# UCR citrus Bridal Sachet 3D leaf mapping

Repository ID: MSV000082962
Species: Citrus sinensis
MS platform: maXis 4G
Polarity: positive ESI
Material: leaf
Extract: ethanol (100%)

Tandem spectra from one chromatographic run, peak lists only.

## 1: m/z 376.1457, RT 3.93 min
"107.052","19";"130.065","145";"153.026","17";"170.060","64";"177.008","22";
"184.026","14";"202.043","13";"210.053","15";"212.110","15";"217.084","14";
"222.051","17";"228.061","27";"234.044","14";"247.112","18";"267.083","22";
"268.091","19";"292.120","29";"312.119","32";"317.128","22";"327.150","16";
"354.148","18";"362.144","39";"363.151","15";"364.148","15";"367.138","38";
"369.656","15";"374.153","56";"376.146","999"

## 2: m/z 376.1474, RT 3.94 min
"112.088","20";"120.077","29";"130.065","119";"131.068","57";"170.056","34";
"171.064","29";"175.038","23";"183.101","42";"201.022","31";"204.056","20";
"240.084","36";"244.091","29";"250.141","24";"251.065","28";"261.044","21";
"289.093","26";"302.094","28";"302.125","21";"303.066","27";"303.110","25";
"319.108","32";"324.109","21";"326.081","23";"329.125","26";"331.081","21";
"332.876","20";"339.133","21";"376.145","999"

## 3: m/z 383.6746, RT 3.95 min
"83.042","45";"111.114","45";"131.001","54";"152.104","45";"160.009","45";
"165.013","45";"170.050","59";"188.103","48";"198.098","63";"207.059","57";
"219.043","45";"221.027","59";"226.075","61";"227.127","50";"230.063","54";
"233.077","61";"240.058","52";"273.043","52";"283.150","48";"305.181","54";
"318.100","50";"352.145","88";"360.674","195";"368.682","63";"374.669","66";
"374.896","52";"375.168","57";"383.673","999"

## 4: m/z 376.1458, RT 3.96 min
"97.030","55";"130.067","189";"131.067","45";"143.056","55";"170.063","63";
"188.073","45";"188.096","48";"193.117","53";"219.091","46";"231.076","48";
"256.910","38";"269.096","45";"279.855","63";"283.100","35";"285.106","37";
"303.092","37";"308.071","48";"311.169","50";"312.116","61";"329.137","51";
"331.076","37";"346.994","46";"354.166","41";"362.150","48";"366.190","66";
"367.157","37";"374.141","38";"376.148","999"

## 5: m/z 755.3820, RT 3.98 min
"155.107","117";"165.091","999";"166.091","106";"177.054","88";"177.167","63";
"189.127","78";"203.111","125";"205.047","82";"266.066","61";"299.199","63";
"345.070","106";"346.072","72";"365.654","70";"373.091","65";"383.672","98";
"390.156","61";"423.093","76";"443.315","61";"456.136","61";"489.323","237";
"490.316","119";"507.325","149";"508.333","96";"667.275","74";"714.259","74";
"733.358","92";"752.388","68";"753.344","76"

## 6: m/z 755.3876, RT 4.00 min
"93.072","131";"153.091","198";"165.091","999";"205.046","131";"241.211","109";
"261.182","116";"269.168","221";"277.087","142";"280.162","109";"323.106","120";
"325.276","161";"337.236","273";"343.289","116";"345.060","326";"346.065","449";
"347.081","142";"383.717","109";"414.164","221";"443.131","254";"465.155","112";
"488.294","123";"489.321","561";"490.330","206";"507.327","225";"534.177","157";
"581.161","120";"641.217","120";"745.981","157"

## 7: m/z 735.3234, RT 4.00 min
"121.106","82";"123.069","90";"157.084","68";"165.086","108";"233.162","64";
"241.193","68";"337.230","97";"366.087","68";"374.137","64";"381.094","792";
"382.104","177";"398.246","64";"417.263","64";"472.206","78";"483.305","66";
"489.327","78";"490.314","75";"527.572","68";"531.636","80";"593.155","78";
"707.318","90";"714.210","87";"731.335","177";"731.397","94";"732.466","75";
"733.310","186";"733.377","73";"735.330","999"

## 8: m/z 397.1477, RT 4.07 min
"105.071","101";"132.958","54";"143.092","56";"177.002","56";"210.172","56";
"235.173","137";"243.131","37";"251.135","59";"265.162","54";"279.069","56";
"291.120","34";"306.077","64";"312.167","61";"321.053","44";"325.126","135";
"326.133","42";"339.133","39";"341.063","88";"348.123","79";"351.096","54";
"367.149","52";"370.693","29";"381.064","44";"381.198","49";"381.250","52";
"395.060","49";"397.146","999"

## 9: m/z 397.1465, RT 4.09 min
"105.030","37";"105.078","35";"113.018","52";"121.100","54";"123.114","29";
"191.069","30";"202.107","37";"207.050","33";"227.133","35";"241.055","50";
"245.106","24";"265.100","22";"271.079","22";"276.107","30";"287.111","33";
"293.121","24";"299.116","39";"312.133","23";"313.059","35";"316.950","19";
"325.124","335";"328.063","15";"337.097","31";"395.140","68";"395.255","24";
"395.291","38";"397.147","999"

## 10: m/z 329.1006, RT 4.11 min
"149.063","230";"151.077","430";"200.113","415";"215.094","261";"217.112","307";
"226.824","400";"237.135","369";"242.055","400";"243.034","430";"245.084","230";
"247.086","292";"269.085","492";"275.199","323";"283.056","861";"285.077","861";
"286.692","338";"287.136","307";"296.068","630";"297.068","538";"299.052","661";
"300.062","492";"300.130","246";"313.072","999";"314.079","553";"327.178","277"

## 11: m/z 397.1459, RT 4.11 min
"135.077","83";"145.090","105";"156.034","124";"167.059","53";"178.056","101";
"216.101","124";"237.031","98";"243.031","75";"245.003","113";"246.133","101";
"250.093","86";"272.055","94";"286.131","101";"287.113","79";"301.081","60";
"307.182","49";"317.112","94";"325.116","229";"331.168","75";"340.073","68";
"343.203","68";"349.170","60";"382.191","161";"397.146","999"

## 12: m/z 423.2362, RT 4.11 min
"81.070","97";"160.072","97";"173.093","89";"177.040","123";"181.062","85";
"207.019","89";"208.180","89";"211.109","102";"211.154","106";"212.030","123";
"229.144","68";"245.104","110";"254.077","186";"261.032","93";"341.137","131";
"352.266","76";"360.095","114";"369.243","85";"379.127","85";"381.100","119";
"382.093","80";"384.116","119";"401.118","119";"407.158","72";"413.073","85";
"421.197","326";"421.237","220";"423.239","999"

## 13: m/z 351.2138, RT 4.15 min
"81.109","106";"197.012","55";"199.141","51";"205.083","113";"241.160","72";
"243.084","45";"274.112","82";"315.284","86";"333.182","86";"334.151","100";
"349.174","62";"349.242","96";"351.210","999"

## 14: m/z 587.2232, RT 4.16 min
"117.067","371";"128.065","74";"143.080","96";"159.114","999";"160.116","179";
"171.117","110";"173.011","83";"177.127","451";"192.144","88";"201.126","184";
"202.955","91";"213.160","85";"214.168","80";"221.137","99";"249.122","149";
"267.142","80";"307.284","80";"339.167","250";"372.150","146";"389.155","333";
"407.156","151";"418.098","91";"425.194","88";"495.134","83";"520.596","83";
"541.106","80";"584.387","80";"585.287","223"

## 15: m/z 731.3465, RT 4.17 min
"197.115","91";"233.022","87";"277.119","103";"281.089","106";"285.170","78";
"321.042","133";"357.001","75";"363.089","78";"364.215","91";"398.172","72";
"400.218","69";"466.733","81";"467.264","118";"477.102","78";"519.172","69";
"550.339","72";"558.216","100";"560.258","72";"569.297","121";"598.291","81";
"651.809","94";"693.279","69";"723.698","91";"728.401","75";"729.207","106";
"729.292","118";"729.342","85";"731.345","999"

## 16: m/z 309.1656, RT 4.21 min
"105.063","76";"133.094","59";"137.092","39";"145.098","73";"159.140","98";
"207.177","70";"237.030","76";"245.041","45";"247.197","34";"265.208","101";
"267.159","87";"275.202","59";"275.792","59";"278.103","59";"290.933","51";
"293.227","160";"298.183","51";"309.165","999"

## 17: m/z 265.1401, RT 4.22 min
"172.022","47";"191.013","138";"213.589","56";"265.142","999"

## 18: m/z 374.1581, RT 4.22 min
"83.048","94";"135.114","86";"142.997","125";"149.134","86";"156.034","306";
"169.094","94";"172.076","129";"173.013","114";"177.005","98";"180.075","133";
"184.996","86";"190.112","141";"217.058","106";"221.112","118";"233.033","110";
"243.095","94";"244.097","298";"270.114","114";"276.234","114";"284.123","94";
"293.135","227";"311.073","168";"325.121","752";"333.122","482";"351.158","125";
"365.157","110";"367.187","94";"374.157","999"

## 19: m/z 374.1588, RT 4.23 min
"85.069","76";"127.040","71";"130.995","94";"149.013","81";"156.044","126";
"182.040","73";"191.072","121";"196.034","165";"196.066","94";"203.062","94";
"212.099","68";"244.096","139";"247.060","84";"252.094","346";"269.101","71";
"270.077","79";"279.111","94";"293.126","341";"294.136","76";"303.198","92";
"318.118","480";"319.122","73";"325.120","999";"333.117","181";"351.150","89";
"351.367","87";"365.155","163";"374.157","941"

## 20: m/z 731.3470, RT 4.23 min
"97.025","30";"101.058","20";"181.083","35";"194.933","23";"207.066","40";
"214.118","29";"229.148","30";"275.202","23";"276.925","21";"323.098","23";
"347.064","38";"349.224","38";"349.248","31";"368.240","33";"375.127","21";
"387.178","29";"421.128","32";"457.204","29";"472.224","21";"569.315","55";
"570.293","36";"571.296","23";"639.329","23";"686.363","26";"728.328","25";
"728.409","25";"729.335","34";"731.347","999"

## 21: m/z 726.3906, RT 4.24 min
"81.037","263";"131.095","205";"147.111","211";"160.084","301";"177.130","211";
"195.139","327";"207.061","230";"229.134","333";"230.193","211";"231.062","224";
"246.849","211";"253.184","282";"255.161","314";"269.177","999";"275.203","275";
"337.122","211";"349.237","410";"350.219","230";"355.143","243";"367.248","852";
"368.267","263";"407.236","224";"419.145","275";"511.284","263";"511.318","256";
"569.295","480";"684.249","211";"726.401","275"

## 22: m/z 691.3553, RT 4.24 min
"117.070","95";"121.029","115";"127.035","175";"134.066","105";"149.130","223";
"151.116","118";"172.079","95";"183.136","132";"241.984","98";"267.065","101";
"269.174","999";"270.180","135";"275.198","226";"283.113","98";"349.242","253";
"367.255","189";"370.116","108";"394.163","111";"409.272","95";"409.311","105";
"413.222","132";"511.297","175";"511.324","165";"575.251","118";"643.715","101";
"663.335","122";"673.325","108";"674.351","175"

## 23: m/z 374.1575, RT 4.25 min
"127.036","93";"141.096","137";"149.014","123";"156.042","252";"169.059","152";
"178.028","93";"196.033","267";"211.056","382";"245.095","108";"247.054","149";
"252.098","219";"264.177","115";"284.124","111";"293.132","271";"305.111","234";
"311.069","178";"318.118","186";"325.123","301";"325.283","97";"325.966","97";
"327.669","111";"331.120","241";"333.118","275";"336.157","111";"340.091","108";
"343.180","141";"372.194","141";"374.155","999"

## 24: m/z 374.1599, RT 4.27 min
"95.085","208";"131.070","127";"136.994","132";"147.079","167";"158.997","228";
"191.068","279";"207.022","127";"207.091","157";"210.050","127";"211.058","700";
"212.104","162";"229.087","127";"243.092","127";"244.087","188";"251.089","132";
"252.095","137";"257.107","137";"271.096","142";"293.126","183";"318.116","269";
"325.128","999";"326.115","188";"326.170","152";"328.139","142";"329.140","132";
"333.121","238";"351.158","162";"351.653","142"

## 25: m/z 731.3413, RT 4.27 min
"126.055","28";"145.044","27";"193.086","43";"223.084","49";"225.162","27";
"229.139","31";"252.092","27";"259.165","30";"270.181","53";"283.144","27";
"349.251","28";"368.246","34";"385.039","35";"388.152","31";"502.692","31";
"550.308","34";"559.550","32";"569.286","184";"570.293","31";"580.237","37";
"615.268","29";"615.320","28";"619.248","47";"639.306","40";"641.303","29";
"728.856","30";"729.327","69";"731.345","999"

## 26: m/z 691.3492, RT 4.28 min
"85.027","44";"118.067","44";"124.122","42";"133.099","51";"173.122","63";
"202.058","47";"229.153","69";"247.170","45";"269.173","999";"275.157","57";
"349.234","105";"350.241","87";"351.222","70";"413.214","75";"493.273","54";
"511.292","187";"644.353","58";"689.279","46"

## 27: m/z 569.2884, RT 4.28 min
"93.071","64";"97.028","57";"127.108","64";"133.103","64";"169.161","57";
"173.131","62";"196.058","76";"224.137","79";"231.062","62";"231.201","72";
"243.034","83";"255.114","55";"257.084","55";"260.089","60";"287.224","62";
"305.085","57";"305.117","79";"327.088","76";"407.099","91";"409.232","57";
"485.214","81";"485.760","69";"491.192","62";"513.492","69";"531.571","60";
"549.149","57";"567.279","174";"569.288","999"

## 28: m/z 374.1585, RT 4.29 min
"128.989","44";"153.015","40";"158.994","40";"193.031","41";"209.050","51";
"211.063","127";"233.084","50";"237.089","40";"243.086","79";"244.094","201";
"246.034","50";"251.162","41";"252.090","117";"265.074","43";"285.100","54";
"287.110","55";"293.052","50";"293.128","112";"297.116","43";"303.174","41";
"305.101","48";"318.113","260";"325.120","999";"326.149","59";"333.121","168";
"365.156","40";"374.160","553"

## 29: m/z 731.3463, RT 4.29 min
"93.068","21";"121.100","17";"146.027","19";"221.081","22";"228.053","18";
"247.088","21";"269.180","25";"270.170","35";"272.083","18";"350.243","19";
"365.108","22";"374.172","19";"375.159","18";"383.672","18";"384.135","21";
"421.130","25";"471.225","35";"569.290","122";"570.299","30";"571.293","20";
"619.260","18";"633.265","42";"639.307","19";"641.290","19";"694.326","28";
"728.360","56";"729.347","36";"731.345","999"

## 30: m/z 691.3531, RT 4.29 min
"109.101","46";"133.099","47";"173.043","113";"177.128","90";"197.129","60";
"203.096","56";"229.145","59";"269.172","999";"270.175","202";"275.205","60";
"297.123","64";"339.173","76";"346.974","50";"349.232","173";"351.246","66";
"355.124","49";"367.254","86";"368.237","49";"374.663","67";"375.065","46";
"413.218","105";"414.231","52";"437.240","49";"439.197","49";"511.292","198";
"512.283","83";"576.268","103";"673.358","52"

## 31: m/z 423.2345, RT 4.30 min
"115.087","37";"133.082","105";"137.131","60";"152.095","92";"175.133","191";
"181.041","66";"191.033","73";"211.146","60";"216.001","50";"232.051","42";
"233.118","34";"236.095","89";"239.024","52";"239.144","63";"245.142","76";
"299.083","60";"312.142","76";"329.077","76";"331.142","42";"374.156","50";
"375.167","68";"386.855","50";"392.177","71";"403.129","45";"419.030","63";
"421.206","94";"421.242","52";"423.237","999"

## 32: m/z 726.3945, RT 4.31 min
"79.056","166";"81.068","226";"95.049","161";"119.087","231";"123.115","156";
"133.102","204";"155.034","199";"177.125","204";"204.057","172";"207.148","166";
"245.126","166";"253.149","301";"265.184","188";"269.175","999";"275.199","188";
"307.189","172";"349.237","569";"350.245","274";"367.244","451";"386.126","161";
"389.081","193";"399.233","252";"400.223","252";"419.141","226";"511.296","193";
"542.210","161";"560.887","161";"569.272","226"

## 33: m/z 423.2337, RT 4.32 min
"147.117","97";"162.065","52";"173.975","91";"175.135","65";"193.097","52";
"195.048","68";"199.127","97";"229.079","55";"232.158","75";"245.138","58";
"267.007","52";"275.059","52";"277.217","68";"289.290","65";"295.089","71";
"313.177","62";"321.658","71";"324.972","75";"327.132","78";"356.231","104";
"375.147","91";"382.075","68";"400.115","58";"407.299","52";"418.132","88";
"421.045","58";"421.212","45";"423.232","999"

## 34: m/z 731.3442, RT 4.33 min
"175.042","127";"207.066","83";"221.078","216";"233.115","77";"265.079","71";
"308.142","80";"337.113","104";"361.086","86";"363.158","83";"393.182","83";
"435.279","98";"437.109","80";"438.504","95";"441.177","122";"452.969","95";
"457.203","89";"483.275","86";"490.137","95";"498.716","83";"524.209","86";
"525.192","89";"557.205","89";"584.902","98";"634.768","77";"689.341","107";
"711.758","89";"729.366","169";"731.344","999"

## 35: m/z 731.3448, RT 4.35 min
"119.057","53";"127.038","28";"145.049","37";"189.100","39";"207.064","47";
"221.079","82";"229.139","31";"249.056","32";"259.165","34";"269.108","32";
"285.107","32";"305.084","33";"321.239","34";"323.220","31";"358.127","36";
"373.155","33";"401.298","33";"471.215","40";"517.665","58";"570.296","34";
"633.277","31";"646.145","28";"676.640","32";"715.315","34";"728.318","61";
"729.333","102";"729.471","28";"731.343","999"

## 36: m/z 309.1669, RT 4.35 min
"116.984","52";"118.966","23";"154.061","29";"161.961","22";"174.979","31";
"176.111","39";"183.108","28";"190.143","36";"209.120","25";"210.122","60";
"211.064","42";"237.164","25";"238.027","23";"287.119","38";"288.976","26";
"293.214","39";"307.166","34";"309.168","999"

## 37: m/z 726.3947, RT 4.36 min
"93.052","171";"109.075","228";"121.098","221";"127.036","183";"135.104","171";
"159.108","177";"185.034","177";"204.088","183";"211.086","183";"251.162","228";
"255.161","316";"269.176","866";"270.176","405";"275.202","613";"287.191","266";
"316.142","196";"321.031","209";"349.235","999";"349.279","240";"367.249","436";
"391.249","177";"509.273","177";"515.098","234";"527.311","196";"551.160","183";
"569.285","379";"718.338","234";"724.240","177"

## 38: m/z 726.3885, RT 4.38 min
"107.092","248";"127.036","319";"135.079","227";"147.085","241";"159.117","588";
"175.081","283";"175.157","248";"247.072","234";"269.173","694";"273.163","460";
"293.207","276";"349.224","439";"349.245","425";"349.281","290";"350.242","312";
"367.248","602";"419.133","545";"445.916","305";"481.740","234";"511.273","234";
"527.280","283";"529.288","276";"569.287","347";"581.284","276";"679.388","680";
"723.300","319";"723.361","864";"724.384","999"

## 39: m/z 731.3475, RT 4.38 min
"150.138","68";"163.065","70";"230.086","60";"255.053","88";"284.274","90";
"329.050","78";"369.274","60";"370.823","73";"393.136","65";"398.174","70";
"421.114","83";"423.108","70";"428.175","68";"437.121","75";"455.048","63";
"471.187","60";"485.254","73";"567.271","93";"569.288","188";"572.323","98";
"581.214","83";"631.353","63";"666.352","78";"685.226","65";"687.127","60";
"695.209","60";"729.332","215";"731.348","999"

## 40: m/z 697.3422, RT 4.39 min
"99.045","94";"205.155","46";"216.992","60";"220.048","58";"227.015","50";
"269.176","54";"282.150","54";"293.255","44";"317.104","46";"321.105","44";
"339.263","58";"355.132","48";"367.142","46";"384.160","60";"412.124","44";
"453.172","56";"455.025","52";"469.190","92";"470.209","100";"478.236","44";
"483.257","46";"485.000","44";"515.095","46";"659.148","54";"669.107","62";
"676.745","52";"695.331","66";"697.341","999"

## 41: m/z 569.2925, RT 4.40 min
"103.037","58";"119.086","66";"171.114","66";"172.089","63";"195.020","76";
"201.032","53";"203.162","76";"232.148","63";"247.133","53";"250.133","104";
"269.115","61";"272.112","58";"289.256","56";"311.076","53";"317.680","58";
"324.105","63";"331.151","63";"369.248","53";"375.107","68";"403.655","68";
"464.222","56";"468.059","68";"487.684","56";"498.201","58";"527.009","81";
"566.371","68";"567.278","373";"569.294","999"

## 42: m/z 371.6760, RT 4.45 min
"137.039","24";"142.072","18";"159.099","18";"169.162","26";"181.061","18";
"193.043","21";"196.085","23";"196.127","20";"202.103","20";"222.080","21";
"226.001","21";"251.090","21";"252.078","19";"258.101","21";"262.127","19";
"299.116","30";"299.153","21";"305.132","24";"314.672","21";"326.658","20";
"328.156","41";"339.662","24";"340.656","78";"349.662","127";"350.165","50";
"360.088","19";"362.653","19";"371.674","999"

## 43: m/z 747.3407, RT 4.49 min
"127.039","92";"130.981","97";"178.995","92";"182.029","103";"216.017","126";
"276.203","152";"286.048","109";"317.093","200";"319.103","157";"326.077","140";
"347.094","198";"350.232","117";"359.133","100";"363.103","129";"373.127","132";
"374.121","117";"374.143","117";"421.133","235";"457.202","109";"593.239","126";
"609.139","106";"619.262","641";"620.268","97";"661.265","650";"662.269","258";
"729.323","103";"744.328","189";"747.339","999"

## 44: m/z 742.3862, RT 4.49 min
"133.101","162";"145.105","155";"153.095","117";"159.114","124";"161.112","127";
"173.119","106";"229.143","399";"230.141","113";"244.170","180";"269.112","113";
"275.201","162";"277.053","141";"285.173","109";"305.256","109";"343.092","180";
"347.091","198";"349.235","999";"350.240","279";"367.249","251";"373.126","642";
"373.221","127";"374.141","138";"375.136","127";"432.060","124";"548.352","106";
"658.264","148";"658.321","124";"661.274","530"

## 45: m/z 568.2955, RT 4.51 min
"99.043","999";"311.074","43";"343.163","40";"347.170","164";"565.289","50";
"568.302","500"

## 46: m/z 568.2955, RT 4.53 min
"83.048","44";"93.069","50";"99.043","999";"109.102","50";"145.027","49";
"158.996","45";"177.058","146";"251.126","45";"262.094","56";"265.252","49";
"293.044","44";"298.152","45";"303.150","77";"329.145","52";"337.081","49";
"343.142","57";"347.164","85";"348.189","59";"393.189","40";"413.098","47";
"441.053","44";"501.204","40";"543.284","40";"551.251","40";"552.266","44";
"558.239","45";"568.297","546"

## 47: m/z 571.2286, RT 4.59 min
"105.070","12";"109.029","13";"115.053","16";"117.069","72";"127.038","11";
"131.086","16";"145.048","11";"147.053","37";"159.116","259";"160.119","33";
"177.126","63";"178.131","21";"231.047","11";"285.150","11";"305.164","26";
"323.175","224";"324.178","57";"389.162","19";"569.291","43";"571.229","999"

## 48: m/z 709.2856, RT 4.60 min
"109.026","106";"127.035","96";"157.114","129";"169.133","87";"193.122","151";
"211.131","247";"224.066","96";"229.139","231";"241.062","90";"260.053","190";
"269.173","96";"285.175","244";"291.194","337";"301.076","87";"321.168","999";
"322.164","122";"357.199","87";"365.237","732";"367.250","90";"411.107","594";
"412.115","112";"429.212","96";"457.188","125";"471.230","106";"477.310","96";
"483.236","93";"511.279","112";"625.323","112"

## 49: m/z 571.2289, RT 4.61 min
"85.028","9";"109.026","19";"117.068","61";"127.037","20";"131.083","30";
"147.055","35";"159.085","11";"159.117","165";"160.121","34";"177.127","39";
"178.133","16";"187.112","19";"209.110","9";"213.134","9";"239.142","9";
"251.110","9";"267.139","17";"305.163","20";"323.175","196";"324.175","42";
"389.155","13";"526.501","9";"568.291","16";"569.292","213";"571.229","999"

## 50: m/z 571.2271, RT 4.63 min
"115.061","33";"117.070","111";"131.089","36";"134.106","30";"147.122","33";
"159.117","232";"177.131","83";"229.143","34";"231.086","36";"255.194","31";
"275.154","31";"321.171","31";"323.174","201";"324.173","51";"389.158","75";
"443.074","36";"479.269","36";"505.231","47";"526.504","39";"569.292","702";
"571.230","999"

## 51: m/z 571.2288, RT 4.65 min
"85.032","84";"117.068","175";"133.099","155";"147.056","192";"159.115","310";
"177.124","169";"186.045","125";"187.105","88";"201.102","84";"305.161","95";
"306.113","84";"319.991","88";"323.175","419";"351.199","108";"404.657","91";
"417.752","101";"422.155","101";"460.714","91";"487.163","88";"526.196","84";
"539.697","91";"551.153","88";"551.231","88";"555.312","91";"568.291","132";
"569.227","88";"569.294","985";"571.226","999"
